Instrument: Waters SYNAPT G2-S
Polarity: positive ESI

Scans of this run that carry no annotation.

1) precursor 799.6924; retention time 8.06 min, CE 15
|mass/charge|Abund|
|:---|:---|
|86.0463|0.60|
|130.0493|0.60|
|185.0762|0.53|
|291.1537|0.56|
|293.1958|0.53|
|403.7630|0.56|
|458.1843|1.00|
|492.1391|0.57|
|536.7417|0.80|
|555.3015|0.53|
|560.7435|0.53|
|588.7830|0.51|
|629.6066|0.51|
|665.4395|0.77|
|692.7841|0.59|
|706.3360|0.79|
|717.0841|0.63|
|724.3837|0.99|
|737.8705|0.67|
|756.3775|0.93|
|777.4347|0.56|
|790.8793|0.77|

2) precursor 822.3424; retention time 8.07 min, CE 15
|mass/charge|Abund|
|:---|:---|
|120.0803|0.51|
|133.0869|0.35|
|153.0725|0.41|
|226.0760|0.35|
|268.8199|0.43|
|326.1432|0.35|
|356.2334|0.41|
|425.2144|0.38|
|516.7529|0.89|
|562.3046|0.36|
|602.5367|0.90|
|663.0759|0.83|
|675.3449|0.88|
|702.9678|0.44|
|749.5968|0.82|
|751.0663|1.00|
|772.9430|0.52|
|776.0650|0.36|
|800.5131|0.46|
|802.3670|0.35|
|802.7943|0.37|
|810.7481|0.51|

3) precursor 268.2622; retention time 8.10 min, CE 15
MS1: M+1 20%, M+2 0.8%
|mass/charge|Abund|
|:---|:---|
|52.9468|0.21|
|53.9308|0.44|
|58.0846|0.24|
|75.8982|1.00|
|78.9644|0.24|
|82.0607|0.50|
|87.9313|0.35|
|99.0408|0.20|
|99.9881|0.22|
|110.9716|1.00|
|131.0863|0.19|
|151.8439|0.31|
|152.9054|0.32|
|165.9936|0.19|
|198.9101|0.25|
|215.7749|0.26|
|236.8652|0.54|
|246.0980|0.20|
|249.1855|0.20|
|261.3029|0.89|
|268.2590|0.86|
|268.2657|1.00|

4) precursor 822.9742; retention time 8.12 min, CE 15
|mass/charge|Abund|
|:---|:---|
|90.9770|0.32|
|110.0708|0.29|
|200.0595|0.27|
|263.8834|0.30|
|326.1646|0.30|
|348.1838|0.32|
|387.1109|1.00|
|433.2503|0.33|
|531.9695|0.29|
|596.8840|0.27|
|605.4359|0.35|
|666.8669|0.27|
|685.3365|0.30|
|726.7950|0.27|
|727.9353|0.83|
|762.6321|0.31|
|795.0293|0.81|
|798.1443|0.37|
|807.5696|0.30|
|809.4373|0.25|
|811.3152|0.45|
|816.9501|0.26|

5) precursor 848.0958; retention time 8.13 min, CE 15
|mass/charge|Abund|
|:---|:---|
|129.1015|0.26|
|155.9040|0.27|
|196.0724|0.24|
|204.0857|0.22|
|268.1615|0.24|
|293.1753|0.21|
|389.3718|0.87|
|390.2262|1.00|
|524.0479|0.60|
|570.6915|0.40|
|613.5946|0.34|
|680.8674|0.33|
|721.4108|0.31|
|724.6760|0.24|
|744.6760|0.47|
|761.3931|0.26|
|762.3915|0.31|
|784.0965|0.39|
|801.1730|0.22|
|829.7565|0.41|
|844.6940|0.46|
|845.8325|0.31|

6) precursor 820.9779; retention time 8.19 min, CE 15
|mass/charge|Abund|
|:---|:---|
|189.1076|0.62|
|196.1453|0.90|
|213.0913|0.56|
|226.1480|1.00|
|364.2953|0.64|
|440.3792|1.00|
|485.7412|0.74|
|510.2629|0.51|
|577.8479|0.62|
|592.7065|0.52|
|622.1215|0.46|
|696.7570|0.51|
|698.5299|0.77|
|733.3739|0.62|
|746.9167|0.57|
|767.6922|0.56|
|782.6822|0.67|
|791.7360|0.62|
|798.3372|0.52|
|800.8970|0.97|
|814.3647|0.49|
|819.3694|0.62|

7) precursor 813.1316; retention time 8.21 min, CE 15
|mass/charge|Abund|
|:---|:---|
|86.0963|0.08|
|125.0001|0.06|
|129.1025|0.05|
|181.0598|0.03|
|184.0743|1.00|
|185.0771|0.09|
|185.0832|0.02|
|194.0834|0.02|
|262.1889|0.02|
|278.0872|0.02|
|285.1379|0.04|
|295.1426|0.03|
|313.1577|0.04|
|359.0222|0.03|
|377.0364|0.05|
|398.7788|0.02|
|443.0854|0.04|
|479.7917|0.02|
|512.2488|0.02|
|589.2773|0.02|
|622.9767|0.06|
|681.3421|0.02|

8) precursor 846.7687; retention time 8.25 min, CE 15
|mass/charge|Abund|
|:---|:---|
|104.0538|0.21|
|117.9722|0.69|
|118.9588|1.00|
|164.1165|0.34|
|336.1300|0.26|
|369.7204|0.30|
|371.2565|0.22|
|371.9624|0.23|
|479.7632|0.22|
|485.8410|0.41|
|501.4928|0.20|
|555.2542|0.31|
|559.3007|0.23|
|586.2458|0.27|
|598.5902|0.36|
|681.2735|0.30|
|703.3015|0.19|
|712.5280|0.25|
|721.1094|0.21|
|724.0046|0.28|
|807.8667|0.27|
|839.1881|0.61|

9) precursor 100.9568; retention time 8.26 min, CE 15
|mass/charge|Abund|
|:---|:---|
|50.8403|0.94|
|89.1661|1.00|
|93.5352|0.79|

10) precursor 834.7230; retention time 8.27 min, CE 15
|mass/charge|Abund|
|:---|:---|
|116.0743|0.19|
|184.0728|0.46|
|221.1282|0.23|
|222.9879|0.19|
|313.2702|0.21|
|342.1822|0.19|
|384.7667|0.22|
|386.2043|0.26|
|441.4458|0.32|
|469.1476|0.27|
|492.0860|0.35|
|547.2921|0.22|
|552.5084|0.41|
|634.5927|0.18|
|685.6331|1.00|
|721.5403|0.54|
|777.5958|0.18|
|792.6402|0.48|
|801.4203|0.25|
|814.4276|0.20|
|815.4267|0.18|
|816.8442|0.53|

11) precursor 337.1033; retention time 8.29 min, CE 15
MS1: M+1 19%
|mass/charge|Abund|
|:---|:---|
|57.0168|0.68|
|58.0588|0.55|
|62.0800|0.23|
|76.9010|0.25|
|103.9647|0.77|
|110.9731|0.44|
|113.9725|0.21|
|118.0972|0.56|
|141.0597|0.25|
|163.9232|0.42|
|176.0431|0.26|
|178.1035|0.29|
|207.0565|0.21|
|211.1523|0.31|
|216.0310|0.21|
|240.2578|1.00|
|296.2811|0.23|
|308.9727|0.57|
|316.0897|0.28|
|330.2461|0.23|
|331.2115|0.89|
|337.1017|0.34|

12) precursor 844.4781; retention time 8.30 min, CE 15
|mass/charge|Abund|
|:---|:---|
|74.9904|0.30|
|84.0445|0.37|
|101.0582|0.32|
|172.0761|0.39|
|349.9380|1.00|
|350.9279|0.31|
|358.8618|0.28|
|467.6809|0.49|
|535.8768|0.40|
|550.0955|0.28|
|597.2241|0.44|
|598.5457|0.35|
|607.7928|0.39|
|628.5692|0.32|
|644.8099|0.30|
|644.8339|0.84|
|692.3810|0.40|
|729.9459|0.28|
|785.1965|0.52|
|800.9320|0.39|
|814.0731|0.36|
|824.9426|0.56|

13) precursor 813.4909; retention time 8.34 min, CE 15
|mass/charge|Abund|
|:---|:---|
|86.0970|0.10|
|120.0784|0.02|
|125.0005|0.10|
|129.1022|0.02|
|136.0759|0.04|
|143.1207|0.02|
|161.0232|0.02|
|184.0728|1.00|
|185.0796|0.09|
|185.0921|0.02|
|264.2618|0.02|
|351.1227|0.03|
|357.1267|0.04|
|369.2196|0.02|
|636.3347|0.02|
|643.6093|0.02|
|657.7360|0.02|
|696.8723|0.03|
|712.2131|0.04|
|712.7531|0.04|
|721.8807|0.04|
|811.6553|0.02|

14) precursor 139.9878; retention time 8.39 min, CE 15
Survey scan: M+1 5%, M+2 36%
|mass/charge|Abund|
|:---|:---|
|74.0954|1.00|
|82.7780|0.34|
|98.9619|0.32|
|118.9683|0.75|

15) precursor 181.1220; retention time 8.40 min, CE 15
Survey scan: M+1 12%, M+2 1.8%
|mass/charge|Abund|
|:---|:---|
|78.9838|0.15|
|98.0892|0.14|
|98.9595|0.43|
|99.9638|0.17|
|99.9725|0.24|
|100.9573|0.52|
|102.9554|0.14|
|109.0117|0.22|
|116.9745|0.26|
|124.0513|0.14|
|135.0870|1.00|
|141.9934|0.16|
|143.0840|0.22|
|179.0878|0.22|
|181.1187|0.28|

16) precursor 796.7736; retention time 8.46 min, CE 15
|mass/charge|Abund|
|:---|:---|
|98.0066|0.16|
|121.0841|0.08|
|162.8526|0.59|
|179.9523|1.00|
|246.1588|0.05|
|385.1722|0.05|
|450.6540|0.05|
|509.3720|0.06|
|553.9208|0.07|
|559.8472|0.13|
|563.3403|0.10|
|627.5767|0.05|
|640.3278|0.09|
|646.7121|0.06|
|651.0186|0.05|
|657.4749|0.06|
|694.8145|0.08|
|712.7448|0.05|
|751.5047|0.05|
|759.4000|0.05|
|779.5300|0.05|
|780.5071|0.05|

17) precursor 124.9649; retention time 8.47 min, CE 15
|mass/charge|Abund|
|:---|:---|
|65.4606|0.68|
|79.0552|1.00|

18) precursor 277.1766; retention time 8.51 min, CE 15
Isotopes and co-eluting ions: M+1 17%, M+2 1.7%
|mass/charge|Abund|
|:---|:---|
|70.0719|0.68|
|84.9486|0.21|
|128.9337|0.26|
|152.9051|0.21|
|157.1329|0.30|
|188.0168|0.21|
|190.2440|0.22|
|191.9547|0.32|
|194.0863|0.31|
|201.0471|0.39|
|206.1110|0.38|
|207.8120|0.23|
|215.8354|0.33|
|219.2216|0.27|
|219.8268|0.28|
|226.1127|0.22|
|229.1730|0.43|
|241.9083|0.24|
|244.9939|0.27|
|254.2663|0.22|
|254.9361|0.37|
|277.1749|1.00|

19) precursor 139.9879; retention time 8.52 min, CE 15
|mass/charge|Abund|
|:---|:---|
|61.2030|0.87|
|71.5760|0.38|
|89.7834|0.47|
|89.8034|0.55|
|98.9611|0.51|
|99.1581|0.30|
|99.2168|0.26|
|100.9571|0.81|
|113.0386|1.00|

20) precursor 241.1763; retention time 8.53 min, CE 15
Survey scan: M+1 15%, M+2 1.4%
|mass/charge|Abund|
|:---|:---|
|129.0718|0.11|
|131.0834|0.05|
|142.0677|0.04|
|166.0641|0.04|
|169.9274|0.04|
|178.0832|0.06|
|187.1028|0.05|
|200.1405|0.08|
|225.1931|0.06|
|226.0790|0.07|
|235.7531|1.00|
|235.7747|0.04|

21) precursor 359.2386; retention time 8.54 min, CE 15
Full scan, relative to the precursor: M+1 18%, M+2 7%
|mass/charge|Abund|
|:---|:---|
|118.0765|0.05|
|148.0178|0.09|
|172.1043|0.07|
|226.8623|0.04|
|230.8162|0.04|
|237.1175|0.05|
|240.0800|0.03|
|246.8611|0.05|
|259.9637|0.05|
|261.1352|0.07|
|268.2983|0.07|
|279.2142|0.06|
|293.1450|0.08|
|300.1821|0.03|
|331.1057|0.04|
|359.2367|1.00|

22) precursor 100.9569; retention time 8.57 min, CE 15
|mass/charge|Abund|
|:---|:---|
|56.0449|0.47|
|56.9855|0.19|
|58.8969|0.18|
|64.0818|0.20|
|65.8972|0.19|
|67.0367|1.00|
|70.9354|0.20|
|79.9729|0.18|
|79.9872|0.15|
|86.0824|0.43|
|87.8802|0.25|
|89.0647|0.21|
|98.8710|0.19|

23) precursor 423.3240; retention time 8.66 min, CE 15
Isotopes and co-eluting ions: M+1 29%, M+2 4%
|mass/charge|Abund|
|:---|:---|
|97.0866|0.20|
|119.0184|0.19|
|129.0023|0.22|
|140.0678|0.18|
|149.0987|0.30|
|152.1071|0.17|
|161.0943|0.33|
|163.0788|0.23|
|166.0974|0.26|
|175.0745|0.58|
|187.1157|0.34|
|199.1429|0.36|
|204.1082|0.44|
|214.0243|0.25|
|217.1169|0.16|
|217.1253|0.19|
|256.1452|1.00|
|261.0665|0.19|
|292.1952|0.23|
|341.1266|0.35|
|341.1972|0.23|
|371.1752|0.33|

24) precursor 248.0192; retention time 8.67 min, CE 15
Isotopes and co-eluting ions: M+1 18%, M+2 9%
|mass/charge|Abund|
|:---|:---|
|91.0457|0.27|
|102.0338|0.19|
|108.0039|0.31|
|121.0634|0.20|
|128.0468|0.20|
|136.0205|0.25|
|150.9173|0.27|
|161.0316|0.22|
|165.9742|0.26|
|165.9793|0.31|
|167.9960|0.22|
|186.0332|0.20|
|186.0384|0.31|
|191.0026|0.20|
|192.0850|0.23|
|197.0407|0.28|
|203.9923|0.30|
|205.0005|0.48|
|206.0024|0.25|
|206.0063|0.50|
|207.1133|0.31|
|248.0203|1.00|

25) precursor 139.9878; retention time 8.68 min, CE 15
|mass/charge|Abund|
|:---|:---|
|80.9736|0.62|
|81.1042|0.69|
|98.9575|0.59|
|98.9629|0.87|
|98.9842|1.00|
|100.9562|0.57|
|116.9730|0.59|

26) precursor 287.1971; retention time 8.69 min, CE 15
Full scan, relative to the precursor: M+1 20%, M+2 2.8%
|mass/charge|Abund|
|:---|:---|
|93.0725|0.50|
|107.9896|0.56|
|133.0777|0.59|
|151.0356|0.63|
|151.1259|0.50|
|158.0711|0.97|
|161.1037|0.57|
|164.0604|0.63|
|176.8534|0.73|
|176.8602|0.61|
|178.8516|0.50|
|186.1763|0.63|
|188.1315|0.87|
|200.0907|0.60|
|222.7923|0.47|
|233.0831|0.53|
|271.0656|1.00|
|287.1935|0.93|

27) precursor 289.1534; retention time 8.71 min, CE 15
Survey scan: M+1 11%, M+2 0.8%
|mass/charge|Abund|
|:---|:---|
|53.0685|0.24|
|71.8815|0.34|
|79.0523|0.26|
|83.0477|0.25|
|93.9497|0.32|
|105.9845|0.24|
|107.0853|0.26|
|117.9052|0.41|
|126.0473|0.27|
|130.8317|0.36|
|139.0942|0.27|
|149.0719|0.23|
|151.1547|0.41|
|169.9674|0.40|
|180.1823|0.27|
|183.9878|1.00|
|245.2807|0.26|
|252.8235|0.31|
|257.2368|0.33|
|257.8885|0.23|
|278.8498|0.23|
|284.2072|0.24|

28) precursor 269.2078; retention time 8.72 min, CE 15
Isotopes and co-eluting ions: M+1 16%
|mass/charge|Abund|
|:---|:---|
|65.0387|0.52|
|81.0452|0.66|
|108.0805|0.54|
|118.9428|0.44|
|121.0898|0.66|
|132.8208|0.42|
|134.0880|0.58|
|135.0125|0.88|
|146.1038|0.54|
|152.1141|0.80|
|160.0779|0.40|
|186.1016|0.56|
|198.0279|1.00|
|209.0332|0.42|
|210.0362|0.66|
|226.1046|0.42|
|235.0323|0.71|
|235.0380|0.56|
|236.0253|0.46|
|236.0416|0.70|
|237.0471|0.56|
|269.2100|0.62|

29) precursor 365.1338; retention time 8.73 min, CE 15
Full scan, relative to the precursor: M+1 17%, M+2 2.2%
|mass/charge|Abund|
|:---|:---|
|110.9726|0.05|
|132.0812|0.09|
|162.1251|0.10|
|169.0884|0.08|
|181.0190|0.05|
|184.1212|0.08|
|197.1328|0.08|
|221.1122|0.08|
|221.1537|0.06|
|309.1505|0.07|
|320.2462|0.06|
|325.2127|0.05|
|365.1363|1.00|

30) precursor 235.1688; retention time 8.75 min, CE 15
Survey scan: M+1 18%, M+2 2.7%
|mass/charge|Abund|
|:---|:---|
|122.0730|0.57|
|132.9062|1.00|
|134.9055|0.57|
|145.0150|0.86|
|152.9040|0.82|
|167.0676|0.68|
|167.9168|0.64|
|168.9971|0.54|
|174.0552|0.60|
|178.0774|0.79|
|179.1054|0.89|

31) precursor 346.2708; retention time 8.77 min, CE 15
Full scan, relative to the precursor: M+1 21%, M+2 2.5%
|mass/charge|Abund|
|:---|:---|
|52.9443|0.07|
|70.0107|0.06|
|74.9257|0.05|
|84.9331|0.07|
|87.0218|0.05|
|137.9290|0.08|
|145.9347|0.06|
|149.1293|0.05|
|181.0652|0.08|
|186.0887|0.05|
|189.1884|0.05|
|200.1500|0.05|
|214.1068|0.06|
|223.1477|0.09|
|235.7812|0.06|
|246.1851|0.05|
|260.7638|0.07|
|329.9995|0.05|
|333.1689|0.05|
|335.7616|0.06|
|338.0457|0.05|
|346.2688|1.00|

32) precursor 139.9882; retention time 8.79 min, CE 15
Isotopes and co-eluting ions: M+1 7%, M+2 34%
|mass/charge|Abund|
|:---|:---|
|98.9602|0.94|
|100.9584|0.88|
|109.0757|1.00|

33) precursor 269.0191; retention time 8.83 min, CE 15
|mass/charge|Abund|
|:---|:---|
|107.0871|0.64|
|124.0533|1.00|
|133.0273|0.49|
|149.0270|0.54|
|194.0835|0.77|
|199.0317|0.69|
|211.1112|0.51|
|215.1306|0.56|
|223.1133|0.69|
|230.1429|0.77|
|236.0757|0.74|
|244.1717|0.44|

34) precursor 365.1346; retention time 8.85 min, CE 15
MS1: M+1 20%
|mass/charge|Abund|
|:---|:---|
|51.9452|0.03|
|54.9257|0.04|
|72.0375|0.04|
|74.9037|0.03|
|105.0327|0.03|
|171.1456|0.06|
|192.0613|0.04|
|208.0692|0.03|
|215.2424|0.03|
|243.0896|0.03|
|243.0993|0.03|
|243.8998|0.04|
|247.0226|0.03|
|283.9292|0.04|
|301.0633|0.05|
|318.8759|0.03|
|333.1119|0.04|
|337.0858|0.04|
|337.6679|0.04|
|337.9561|0.04|
|359.8027|0.03|
|365.1343|1.00|

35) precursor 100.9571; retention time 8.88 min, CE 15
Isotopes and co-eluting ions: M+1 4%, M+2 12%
|mass/charge|Abund|
|:---|:---|
|60.1305|1.00|
|84.1152|0.38|

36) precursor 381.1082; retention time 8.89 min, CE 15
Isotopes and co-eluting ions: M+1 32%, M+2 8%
|mass/charge|Abund|
|:---|:---|
|81.0707|0.41|
|93.0685|0.38|
|110.9680|1.00|
|147.0913|0.51|
|151.0726|0.37|
|152.0055|0.59|
|173.0452|0.68|
|177.0235|0.46|
|184.8871|0.44|
|210.8507|0.37|
|214.2466|0.47|
|214.2537|0.60|
|238.9809|0.34|
|271.2243|0.49|
|300.8751|0.41|
|329.2537|0.46|
|346.7850|0.49|
|364.1933|0.39|

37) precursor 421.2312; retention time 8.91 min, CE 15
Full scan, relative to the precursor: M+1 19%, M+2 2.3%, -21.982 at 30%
|mass/charge|Abund|
|:---|:---|
|88.8965|0.02|
|109.9953|0.02|
|110.0665|0.02|
|130.8772|0.02|
|141.0218|0.02|
|146.9829|0.08|
|147.1910|0.02|
|173.9610|0.02|
|203.0491|0.03|
|213.1516|0.01|
|221.0526|0.12|
|250.1832|0.01|
|288.8426|0.02|
|306.2875|0.02|
|321.1378|0.10|
|321.1446|0.27|
|322.1433|0.04|
|322.1508|0.03|
|347.8077|0.01|
|348.4271|0.01|
|367.1577|0.02|
|421.2294|1.00|

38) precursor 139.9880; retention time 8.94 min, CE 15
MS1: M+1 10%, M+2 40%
|mass/charge|Abund|
|:---|:---|
|62.0900|0.17|
|98.9637|1.00|
|100.9562|0.17|
|102.9539|0.33|

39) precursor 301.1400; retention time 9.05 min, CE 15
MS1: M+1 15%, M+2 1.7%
|mass/charge|Abund|
|:---|:---|
|102.0347|0.09|
|108.0032|0.09|
|117.8465|0.04|
|122.0071|0.18|
|123.0118|0.05|
|128.8753|0.04|
|135.0114|0.04|
|138.9628|0.04|
|138.9680|0.05|
|140.9633|0.03|
|165.9777|1.00|
|166.9775|0.05|
|166.9851|0.37|
|167.9713|0.03|
|167.9897|0.05|
|187.1137|0.03|
|192.2293|0.04|
|224.0414|0.14|
|225.0412|0.08|
|268.0071|0.07|
|269.0157|0.04|
|301.1409|0.06|

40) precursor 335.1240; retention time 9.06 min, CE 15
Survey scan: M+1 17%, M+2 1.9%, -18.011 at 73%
|mass/charge|Abund|
|:---|:---|
|81.9448|0.32|
|117.0694|0.40|
|131.0859|0.68|
|136.9900|0.30|
|161.0581|0.34|
|163.0615|0.44|
|167.9928|0.32|
|171.8651|0.70|
|197.9098|0.32|
|199.9899|0.36|
|209.1770|0.38|
|211.0757|0.36|
|250.9052|1.00|
|253.1188|0.55|
|295.1690|0.74|
|299.1626|0.36|
|309.9246|0.32|
|335.1211|0.51|

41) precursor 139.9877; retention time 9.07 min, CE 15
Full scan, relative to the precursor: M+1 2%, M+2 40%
|mass/charge|Abund|
|:---|:---|
|79.6691|0.08|
|98.9621|0.10|
|108.7994|1.00|
|124.1073|0.08|

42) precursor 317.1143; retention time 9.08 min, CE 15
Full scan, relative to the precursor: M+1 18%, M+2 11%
|mass/charge|Abund|
|:---|:---|
|104.8528|0.59|
|162.0868|0.59|
|176.1413|0.44|
|178.9615|0.47|
|184.8871|0.91|
|185.0993|0.79|
|189.1265|0.47|
|199.0327|0.82|
|199.0760|0.44|
|221.1258|1.00|
|277.0993|0.50|
|290.0697|0.41|
|293.1527|0.94|
|317.1113|0.71|

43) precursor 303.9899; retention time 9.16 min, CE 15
|mass/charge|Abund|
|:---|:---|
|91.0524|0.52|
|110.0204|0.41|
|116.8770|0.33|
|135.0158|0.70|
|138.9602|0.31|
|162.9695|0.55|
|165.9782|0.22|
|166.9845|0.41|
|167.9716|0.23|
|167.9935|1.00|
|169.8737|0.28|
|178.9607|0.28|
|203.8676|0.31|
|223.9126|0.47|
|224.8770|0.67|
|231.0755|0.62|
|237.0538|0.22|
|245.1301|0.28|
|245.1403|0.42|

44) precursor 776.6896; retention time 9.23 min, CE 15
|mass/charge|Abund|
|:---|:---|
|272.0705|0.48|
|490.7992|0.96|
|508.6643|0.63|
|522.4417|0.49|
|558.8475|0.96|
|588.3628|0.55|
|613.5826|0.57|
|630.7036|0.48|
|637.5553|0.48|
|647.8112|0.59|
|657.9070|0.88|
|661.6031|0.63|
|713.5236|0.55|
|715.7144|0.58|
|716.9473|0.85|
|728.6907|0.55|
|733.2271|0.70|
|752.9635|0.92|
|762.8994|1.00|
|771.4451|0.65|
|772.2975|0.52|
|774.4656|0.66|

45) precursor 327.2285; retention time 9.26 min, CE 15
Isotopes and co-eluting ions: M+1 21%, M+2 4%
|mass/charge|Abund|
|:---|:---|
|59.0784|0.36|
|68.9755|0.30|
|99.8939|0.21|
|104.9386|0.24|
|105.8718|0.21|
|136.0409|0.23|
|145.1825|0.22|
|149.1882|0.23|
|184.0153|0.21|
|186.2220|0.24|
|192.8420|0.28|
|210.9064|0.22|
|228.9112|0.24|
|230.7444|0.33|
|252.9062|0.21|
|284.2048|0.21|
|290.1280|0.21|
|291.8517|0.21|
|304.0054|0.21|
|306.0804|0.23|
|324.9487|0.27|
|327.2271|1.00|

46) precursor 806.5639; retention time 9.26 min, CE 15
|mass/charge|Abund|
|:---|:---|
|86.0976|0.10|
|124.9995|0.06|
|184.0734|1.00|
|185.0763|0.04|
|345.8964|0.02|
|606.7067|0.02|
|781.9827|0.02|
|790.7205|0.02|
|805.0010|0.03|
|806.5662|0.24|

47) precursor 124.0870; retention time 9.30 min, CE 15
|mass/charge|Abund|
|:---|:---|
|113.9940|0.33|
|124.0868|1.00|

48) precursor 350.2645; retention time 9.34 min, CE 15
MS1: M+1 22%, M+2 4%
|mass/charge|Abund|
|:---|:---|
|52.9913|0.20|
|64.8976|0.35|
|131.0450|0.29|
|133.1634|0.24|
|155.1297|0.23|
|166.8786|0.24|
|194.9671|0.22|
|202.9367|0.23|
|214.0069|0.20|
|236.7814|0.25|
|267.3042|0.22|
|272.2868|0.34|
|273.1624|0.23|
|273.9716|0.25|
|279.1104|0.26|
|282.0119|0.24|
|293.1524|0.26|
|300.0616|0.23|
|304.2599|1.00|
|310.6692|0.31|
|322.8013|0.26|
|350.2644|0.25|

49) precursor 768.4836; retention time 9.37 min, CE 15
|mass/charge|Abund|
|:---|:---|
|184.0760|0.44|
|408.8447|0.33|
|473.1158|0.30|
|490.0518|0.33|
|501.3192|0.36|
|528.7256|0.33|
|587.3665|0.27|
|596.5008|0.42|
|651.4100|0.37|
|683.4183|0.35|
|691.4089|0.35|
|736.6516|0.28|
|747.2582|0.45|
|751.7560|0.35|
|754.1461|0.37|
|757.4682|0.31|
|758.0742|0.74|
|759.3203|0.38|
|762.2188|0.35|
|764.2980|0.33|
|766.1466|0.87|
|768.4724|1.00|

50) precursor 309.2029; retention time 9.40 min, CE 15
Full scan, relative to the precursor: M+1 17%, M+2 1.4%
|mass/charge|Abund|
|:---|:---|
|52.0013|0.51|
|69.0635|0.29|
|72.9184|0.50|
|75.1091|0.28|
|82.9592|0.27|
|162.2089|0.28|
|185.9245|0.50|
|203.1664|0.33|
|209.0903|0.30|
|210.2084|0.26|
|225.8257|0.27|
|227.8697|0.26|
|238.1622|0.26|
|254.1380|0.29|
|255.7331|0.65|
|256.2929|0.30|
|260.2796|0.33|
|267.7457|0.43|
|268.8023|0.30|
|282.8936|0.24|
|294.8713|0.26|
|309.2034|1.00|

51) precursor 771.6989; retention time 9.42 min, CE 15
|mass/charge|Abund|
|:---|:---|
|89.0605|0.14|
|184.0744|1.00|
|475.7855|0.16|
|539.6683|0.19|
|540.1736|0.14|
|544.8397|0.18|
|562.2390|0.18|
|570.8450|0.14|
|645.9871|0.20|
|661.4095|0.15|
|691.8224|0.23|
|712.7640|0.23|
|742.3270|0.16|
|747.8600|0.19|
|752.3423|0.16|
|752.9121|0.15|
|758.1249|0.40|
|758.9188|0.21|
|758.9405|0.16|
|762.7982|0.15|
|765.4644|0.16|
|769.4368|0.15|

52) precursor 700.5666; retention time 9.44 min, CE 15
|mass/charge|Abund|
|:---|:---|
|86.0970|0.07|
|124.9987|0.04|
|184.0738|1.00|
|185.0733|0.04|
|418.9085|0.04|
|476.7853|0.04|
|506.5562|0.05|
|566.5374|0.04|
|594.8525|0.04|
|609.1823|0.04|
|646.8711|0.04|
|647.6544|0.04|
|649.9799|0.05|
|655.5164|0.05|
|656.3943|0.04|
|656.8422|0.05|
|688.1662|0.04|
|689.0016|0.04|
|689.7485|0.07|
|691.7220|0.05|
|693.5533|0.04|
|698.4474|0.04|

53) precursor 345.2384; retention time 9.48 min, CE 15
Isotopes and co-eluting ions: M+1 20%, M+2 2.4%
|mass/charge|Abund|
|:---|:---|
|57.9999|0.05|
|71.9930|0.04|
|75.9975|0.04|
|82.9153|0.04|
|84.8820|0.11|
|94.0131|0.05|
|111.1189|0.05|
|116.8891|0.04|
|135.9786|0.05|
|159.1339|0.04|
|218.9818|0.04|
|230.1823|0.06|
|239.1274|0.04|
|261.9708|0.05|
|262.8984|0.04|
|306.6706|0.04|
|313.0310|0.04|
|316.8423|0.05|
|317.7533|0.05|
|324.0842|0.04|
|335.2141|0.06|
|345.2383|1.00|

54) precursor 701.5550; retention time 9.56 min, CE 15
|mass/charge|Abund|
|:---|:---|
|86.0969|0.07|
|124.9996|0.07|
|184.0731|1.00|
|185.0745|0.03|
|185.0796|0.02|
|394.9893|0.03|
|554.3105|0.02|
|623.6745|0.03|
|654.2336|0.02|
|688.5979|0.05|
|694.8228|0.03|
|694.9279|0.04|
|695.9755|0.03|
|696.4218|0.03|
|701.5455|0.04|

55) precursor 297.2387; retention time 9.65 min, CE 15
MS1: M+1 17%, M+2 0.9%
|mass/charge|Abund|
|:---|:---|
|79.0531|0.29|
|97.0765|0.43|
|114.0359|0.22|
|121.0939|0.27|
|148.0224|0.31|
|165.9755|0.23|
|166.9833|0.26|
|174.1011|0.29|
|196.1467|0.30|
|200.7850|0.52|
|201.0773|0.43|
|207.0722|0.30|
|212.1474|0.34|
|226.1341|0.25|
|236.0838|0.19|
|240.1425|0.24|
|250.0798|0.41|
|254.0723|0.18|
|297.2379|1.00|

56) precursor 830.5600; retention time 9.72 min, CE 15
|mass/charge|Abund|
|:---|:---|
|146.9812|0.12|
|184.0710|0.07|
|504.3094|0.07|
|616.0851|0.07|
|647.5002|0.67|
|648.5018|0.25|
|661.5549|0.08|
|698.1036|0.08|
|707.9991|0.09|
|742.2180|0.07|
|771.4960|0.38|
|772.4962|0.25|
|789.3582|0.12|
|793.1226|0.07|
|796.3561|0.07|
|796.6320|0.10|
|798.5074|0.17|
|800.8058|0.08|
|812.1718|0.09|
|813.1338|0.08|
|824.6314|0.16|
|830.5609|1.00|

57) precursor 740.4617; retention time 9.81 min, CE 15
|mass/charge|Abund|
|:---|:---|
|89.0613|0.51|
|325.2008|0.58|
|425.4972|0.49|
|426.9243|0.56|
|486.0446|0.54|
|490.8097|0.58|
|579.3576|0.44|
|590.0227|0.46|
|614.8834|0.47|
|671.6102|0.54|
|675.0814|0.54|
|689.7641|0.50|
|694.4220|0.57|
|697.6705|0.47|
|699.5981|0.72|
|700.3002|0.81|
|703.9567|0.79|
|715.6992|0.55|
|718.0532|0.94|
|718.9348|0.54|
|729.9620|0.44|
|740.4620|1.00|

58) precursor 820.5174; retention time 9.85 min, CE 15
|mass/charge|Abund|
|:---|:---|
|89.0614|0.08|
|184.0727|0.31|
|343.7148|0.10|
|497.5530|0.15|
|506.8167|0.09|
|537.0859|0.11|
|557.1964|0.10|
|581.0128|0.12|
|698.4415|0.13|
|725.4517|0.08|
|758.5271|0.11|
|760.0679|0.09|
|761.4453|0.81|
|762.4521|0.52|
|763.4484|0.13|
|782.8151|0.08|
|787.6210|0.09|
|787.7137|0.09|
|794.3477|0.23|
|809.6919|0.08|
|810.3572|0.09|
|820.5159|1.00|

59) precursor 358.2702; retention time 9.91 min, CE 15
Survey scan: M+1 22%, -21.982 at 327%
|mass/charge|Abund|
|:---|:---|
|91.0524|0.27|
|109.0761|0.35|
|109.0984|0.35|
|119.0832|0.64|
|131.0858|0.60|
|149.1335|0.40|
|150.1286|0.65|
|173.0762|0.39|
|195.1066|0.69|
|241.1054|0.25|
|249.7478|0.81|
|268.2992|0.28|
|272.1801|0.41|
|316.9203|0.30|
|327.1765|0.42|
|334.2926|0.25|
|352.1448|0.53|
|358.2671|1.00|

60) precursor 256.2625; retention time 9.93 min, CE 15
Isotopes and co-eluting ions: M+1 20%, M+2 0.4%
|mass/charge|Abund|
|:---|:---|
|79.0552|0.37|
|117.9947|0.34|
|132.0568|0.36|
|132.0791|0.19|
|136.0883|0.13|
|142.0531|0.21|
|144.0844|0.17|
|149.0905|0.23|
|155.9426|0.15|
|156.0897|0.14|
|158.0711|0.44|
|158.0958|0.13|
|162.1306|0.34|
|170.0959|0.20|
|184.0736|0.46|
|185.1044|0.18|
|187.0886|0.22|
|202.0826|0.22|
|211.0602|0.34|
|215.1044|0.14|
|225.0737|0.20|
|256.2603|1.00|
